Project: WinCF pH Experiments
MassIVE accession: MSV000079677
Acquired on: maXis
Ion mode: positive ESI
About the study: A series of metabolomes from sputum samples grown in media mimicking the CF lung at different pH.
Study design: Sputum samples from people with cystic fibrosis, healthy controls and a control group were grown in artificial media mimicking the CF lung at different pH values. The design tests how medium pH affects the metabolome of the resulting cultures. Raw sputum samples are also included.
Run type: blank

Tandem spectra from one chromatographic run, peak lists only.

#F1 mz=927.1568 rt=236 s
strong (>30%): 923.010
medium (5-30%): 273.070 279.211 435.250 598.802 628.199 679.610 697.207 726.079 769.904 771.825 793.115 801.993 809.976 810.678 832.976 864.495 921.798 922.008 922.903 924.016 925.229

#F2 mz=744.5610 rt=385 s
strong (>30%): 184.073 603.535
medium (5-30%): 78.978 167.145 307.729 308.290 337.275 405.150 461.209 485.141 504.753 504.820 507.889 515.894 555.810 556.241 577.528 604.370 604.535 605.550 606.544 683.320

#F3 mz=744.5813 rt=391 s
strong (>30%): 184.073
medium (5-30%): 105.114 120.083 121.098 124.084 135.086 155.069 185.078 185.132 227.199 393.133 394.151 435.142 461.184 464.338 524.285 603.534 604.531 605.556 606.551 705.498 744.585

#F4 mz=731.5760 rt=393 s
strong (>30%): 123.121 184.075 339.290
medium (5-30%): 75.877 86.094 143.187 164.930 175.120 185.077 270.096 309.213 338.276 340.300 351.246 392.288 414.782 436.882 466.341 505.030 590.551 591.578 614.942

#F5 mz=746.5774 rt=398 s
strong (>30%): 184.074 185.077 603.533
medium (5-30%): 109.104 127.835 155.119 214.158 248.238 258.144 282.997 291.263 305.296 307.297 315.166 339.291 478.949 555.070 604.539 605.547 606.547 607.569 744.569

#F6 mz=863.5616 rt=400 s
strong (>30%): 603.535 604.531 605.547
medium (5-30%): 103.121 136.121 141.160 149.144 167.140 187.109 207.176 233.065 247.233 265.257 267.274 407.162 517.748 558.208 577.520 586.088 625.363 763.509 849.947

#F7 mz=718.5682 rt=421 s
strong (>30%): 184.074
medium (5-30%): 102.090 104.106 123.121 137.129 178.002 201.135 289.102 339.288 376.241 437.235 450.388 537.656 577.518 578.522 579.519
weak (<5%): 186.080 241.951 349.274 423.209 445.210 599.693

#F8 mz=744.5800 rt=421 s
strong (>30%): 184.074
medium (5-30%): 93.071 129.101 185.075 263.246 265.248 365.203 457.065 603.535 604.544 605.550 606.552
weak (<5%): 80.964 98.982 111.114 135.128 164.922 266.264 267.275 303.191 381.142 683.450

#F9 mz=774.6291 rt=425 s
strong (>30%): 184.074
medium (5-30%): 81.073 91.053 98.988 101.072 120.970 124.016 185.080 203.045 264.267 264.888 339.294 340.296 361.271 385.267 418.312 575.782 601.515 603.527 604.548 637.591 772.676

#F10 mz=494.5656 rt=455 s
strong (>30%): 494.565
medium (5-30%): 86.103 91.049 119.015 140.071 145.940 156.088 209.192 250.315 255.287 263.169 264.173 276.091 283.254 289.217 297.168 307.237 321.229 321.267 327.207 443.341 479.797

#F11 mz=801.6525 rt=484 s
strong (>30%): 184.074
medium (5-30%): 185.079 186.078 274.100 292.101 361.283 366.131 605.555 797.626 798.631 799.647 801.659
weak (<5%): 195.004 204.083 503.339 627.550 664.588 665.587 768.592 797.519

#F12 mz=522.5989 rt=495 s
strong (>30%): 522.597
medium (5-30%): 224.094 227.065 270.320 492.825
weak (<5%): 101.068 140.073 164.106 184.074 240.877 265.218 270.286 271.326 283.221 283.261 287.186 296.155 305.244 337.312 363.140 375.155 507.442

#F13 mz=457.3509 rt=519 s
strong (>30%): 457.351
medium (5-30%): 97.064 109.104 111.047 121.102 126.125 135.082 163.076 163.153 202.213 211.166 221.229 226.249 254.286 255.287 258.268 281.958 333.312 437.499 454.496 455.253 455.499

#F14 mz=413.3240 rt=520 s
strong (>30%): 413.327
medium (5-30%): 97.107 109.066 132.106 136.128 143.003 149.027 149.132 151.107 154.076 166.088 166.127 186.072 252.098 277.251 279.926 319.198 333.903 339.323 353.167 363.367 367.159

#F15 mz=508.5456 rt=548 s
strong (>30%): 508.546
medium (5-30%): 146.101 183.101 200.031 200.171 242.285 254.285 256.266 258.280 282.321 284.294 286.310 492.549 493.544
weak (<5%): 140.054 170.996 184.070 188.097 256.302 285.300 338.391 506.373

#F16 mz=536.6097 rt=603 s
strong (>30%): 536.607
medium (5-30%): 89.037 95.082 125.067 125.094 152.135 184.070 188.101 198.104 215.069 282.313 283.329 284.300 286.311 478.535 492.554 518.566 520.587 525.784 533.386 533.483 534.555

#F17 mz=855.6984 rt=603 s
strong (>30%): 184.074
medium (5-30%): 185.076 305.980 852.683 853.678 855.701
weak (<5%): 125.009 734.734 768.531

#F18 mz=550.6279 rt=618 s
strong (>30%): 550.627
medium (5-30%): 95.090 98.079 131.085 133.086 151.149 184.073 254.230 268.304 269.306 282.318 286.310 325.350 368.821 375.359 386.177 464.524 483.326 534.568 541.188 548.357 548.576

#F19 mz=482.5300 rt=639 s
strong (>30%): 482.530
medium (5-30%): 226.253 254.285 255.289 258.280 282.314 286.309 464.518 465.519 466.524 480.551
weak (<5%): 97.103 98.094 110.065 137.094 193.180 230.252 259.285 310.381 339.292 380.421 393.859

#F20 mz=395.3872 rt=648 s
strong (>30%): 134.097
medium (5-30%): 57.000 79.005 81.071 83.087 93.071 111.074 112.080 144.042 149.025 149.142 153.127 203.184 221.187 236.238 278.226 282.225 303.095 332.906 336.273 359.950 393.216

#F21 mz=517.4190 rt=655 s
strong (>30%): 121.065 135.082 179.155 185.982 207.213 263.179 296.254 318.173 335.165 341.274 404.487 405.399 426.486 428.402 442.329 469.357 495.361 514.354 514.535 515.294 515.347 515.419

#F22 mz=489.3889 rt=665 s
strong (>30%): 120.083 121.068 124.087 177.062 242.279 250.152 256.119 258.271 270.308 280.095 315.311 403.380 405.191 427.357 441.334 471.391 486.500 487.311 487.366 487.412 487.483 489.383

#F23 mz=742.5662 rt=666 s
strong (>30%): 184.074
medium (5-30%): 86.095 104.108 125.002 185.077 227.196 239.053 601.512 603.538 604.536 605.549 683.495 684.491 742.573
weak (<5%): 87.043 99.117 104.122 247.258 327.231 339.299 685.488 698.572

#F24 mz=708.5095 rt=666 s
strong (>30%): 184.073
medium (5-30%): 120.063 148.080 166.093 177.106 185.080 186.077 211.995 247.205 266.274 341.314 363.253 396.328 495.266 525.346 551.318 552.329 564.537 607.392 608.406 663.614 664.462

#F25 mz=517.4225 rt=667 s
strong (>30%): 517.427
medium (5-30%): 101.072 125.072 146.108 147.126 159.120 208.124 211.140 219.146 228.027 242.285 261.190 268.270 268.292 435.172 442.158 459.329 471.416 500.524 515.360 515.449 515.537

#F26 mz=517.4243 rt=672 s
strong (>30%): 132.106 172.124 339.964 515.437 517.419
medium (5-30%): 85.106 93.079 101.074 124.087 125.109 161.135 173.135 199.068 237.219 258.281 315.307 349.326 471.419 474.426 475.236 514.537 515.481

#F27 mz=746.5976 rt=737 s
strong (>30%): 184.073
medium (5-30%): 49.029 124.093 149.100 185.071 249.137 263.227 308.293 319.287 361.273 458.337 573.471 587.545 603.531 604.525 605.543 606.564 607.564 671.422 674.366 707.515 746.600

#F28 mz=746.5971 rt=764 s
strong (>30%): 184.074
medium (5-30%): 64.937 95.087 109.099 119.091 120.970 121.104 122.902 125.000 135.121 149.133 156.100 164.159 184.027 185.072 241.197 253.254 308.290 588.553 603.537 605.553 606.561

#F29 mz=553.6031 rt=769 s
strong (>30%): 508.546 509.546 550.630 551.624
medium (5-30%): 83.087 97.103 121.104 132.102 141.155 218.802 254.284 256.266 257.276 267.284 282.320 283.321 311.233 311.296 340.353 464.528 510.545 551.691

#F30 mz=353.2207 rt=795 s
strong (>30%): 148.087 230.141
medium (5-30%): 49.044 107.063 118.078 124.089 125.086 134.057 136.160 145.079 147.089 149.074 150.068 172.089 189.055 190.105 209.132 213.114 231.125 254.139 296.754 298.118

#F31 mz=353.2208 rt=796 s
strong (>30%): 124.087 148.087 230.140
medium (5-30%): 96.060 125.093 149.089 172.086 189.115 231.144
weak (<5%): 108.070 164.132 185.113 191.125 191.798 213.119 255.150
